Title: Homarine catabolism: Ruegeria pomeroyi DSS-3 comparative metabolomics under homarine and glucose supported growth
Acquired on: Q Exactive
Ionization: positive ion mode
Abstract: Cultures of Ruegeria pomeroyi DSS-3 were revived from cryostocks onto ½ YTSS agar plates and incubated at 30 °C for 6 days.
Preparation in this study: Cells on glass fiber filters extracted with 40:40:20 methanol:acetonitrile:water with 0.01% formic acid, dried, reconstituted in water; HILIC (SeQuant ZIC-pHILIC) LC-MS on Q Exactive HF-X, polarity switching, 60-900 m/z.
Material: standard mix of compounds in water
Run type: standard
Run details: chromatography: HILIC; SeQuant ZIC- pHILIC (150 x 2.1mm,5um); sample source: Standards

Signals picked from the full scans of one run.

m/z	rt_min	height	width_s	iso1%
141.1136	0.12	5.2e5	4	-
145.1700	0.12	5.1e5	4	-
136.0871	0.12	4.2e5	5	-
173.2014	0.12	4.1e5	4	-
128.1436	0.12	3.8e5	4	-
143.1545	0.12	3.7e5	4	-
100.0874	0.12	3.4e5	7	-
117.1390	0.14	3.0e5	7	-
339.2643	0.17	3.1e5	32	22
80.0501	0.25	4.4e5	23	8
284.1969	0.27	3.1e5	29	-
540.3744	1.24	1.3e6	10	29
437.0734	1.38	6.9e5	10	19
460.1494	1.38	2.9e5	9	21
432.1180	1.39	2.1e6	10	19
352.2330	1.42	4.5e6	10	17
396.2593	1.42	3.9e5	11	21
335.2065	1.44	3.1e5	10	15
336.1652	1.50	1.0e6	9	16
364.1965	1.50	6.1e5	9	18
159.1016	1.52	2.7e6	10	8
308.2067	1.52	1.7e6	9	15
285.1309	1.52	7.2e5	8	12
248.1129	1.52	4.1e5	12	14
377.1919	1.52	3.7e5	9	19
262.1647	1.55	4.8e5	13	15
234.1336	1.56	3.8e6	13	11
101.0602	1.58	3.9e6	20	5
220.1180	1.58	2.8e6	11	10
217.1071	1.58	2.5e6	14	11
133.0860	1.58	2.4e6	10	6
85.0654	1.58	3.3e5	14	-
248.1493	1.58	2.8e5	14	16
87.0446	1.59	3.6e6	14	5
260.1494	1.59	3.2e6	8	12
271.1152	1.59	1.5e6	7	13
117.0549	1.59	8.0e5	5	-
251.1853	1.59	4.2e5	13	17
268.2118	1.59	3.3e5	12	13
307.1861	1.59	3.0e5	8	17
115.0756	1.61	5.3e6	14	7
145.0859	1.61	3.6e6	10	7
207.1591	1.61	3.1e6	10	12
294.1910	1.61	2.4e6	8	16
266.1598	1.61	1.1e6	8	13
130.0864	1.61	8.7e5	5	-
221.1846	1.61	7.2e5	12	11
60.0452	1.61	4.3e5	47	-
128.0708	1.61	4.0e5	13	-
151.0965	1.61	3.1e5	11	-
250.1285	1.62	2.4e6	7	10
224.1856	1.62	1.9e6	10	12
255.0839	1.62	1.6e6	8	13
203.0914	1.62	1.4e6	17	11
278.1598	1.62	1.3e6	8	15
322.1496	1.62	9.8e5	8	13
350.1809	1.62	7.1e5	8	17
119.0705	1.62	6.2e5	6	-
363.1760	1.62	4.0e5	8	15
233.1020	1.64	1.7e6	7	12
218.1023	1.65	1.2e6	9	12
130.0864	1.65	1.0e6	8	10
225.1961	1.65	5.4e5	18	15
232.1180	1.65	5.3e5	14	-
163.1329	1.65	4.7e5	14	12
147.0652	1.65	3.9e5	7	-
129.0548	1.65	3.7e5	7	-
201.0758	1.65	3.1e5	9	-
260.1645	1.67	5.9e6	22	17
320.1704	1.67	1.4e6	8	14
305.0487	1.67	7.8e5	7	10
297.0944	1.67	5.7e5	13	17
219.1227	1.67	3.1e5	6	-
204.0867	1.68	9.2e6	8	8
292.1390	1.68	3.7e6	10	14
333.1656	1.68	3.2e5	8	18
245.1132	1.70	5.6e5	8	-
84.0450	1.70	5.2e5	14	8
275.1124	1.70	4.9e5	8	19
246.1336	1.72	2.8e6	8	12
116.0709	1.73	5.8e5	16	9
257.0995	1.75	1.3e6	8	13
280.1754	1.75	1.2e6	8	30
119.0705	1.75	8.5e5	8	6
117.0549	1.76	9.4e5	12	-
252.1441	1.76	6.9e5	8	9
223.1246	1.78	1.8e6	16	15
241.0683	1.81	1.7e6	7	12
236.1129	1.81	1.4e6	7	10
217.0778	1.81	5.4e5	13	-
264.1442	1.81	5.4e5	7	14
156.1384	1.81	3.3e5	11	10
219.0864	1.83	8.9e5	7	9
115.0393	1.83	3.9e5	6	7
137.1635	1.84	1.1e7	8	3
133.1385	1.84	3.1e6	8	7
134.1448	1.84	6.9e5	8	8
132.1322	1.84	3.2e5	8	-
138.1669	1.86	7.8e5	8	3
148.0969	1.89	2.2e6	7	6
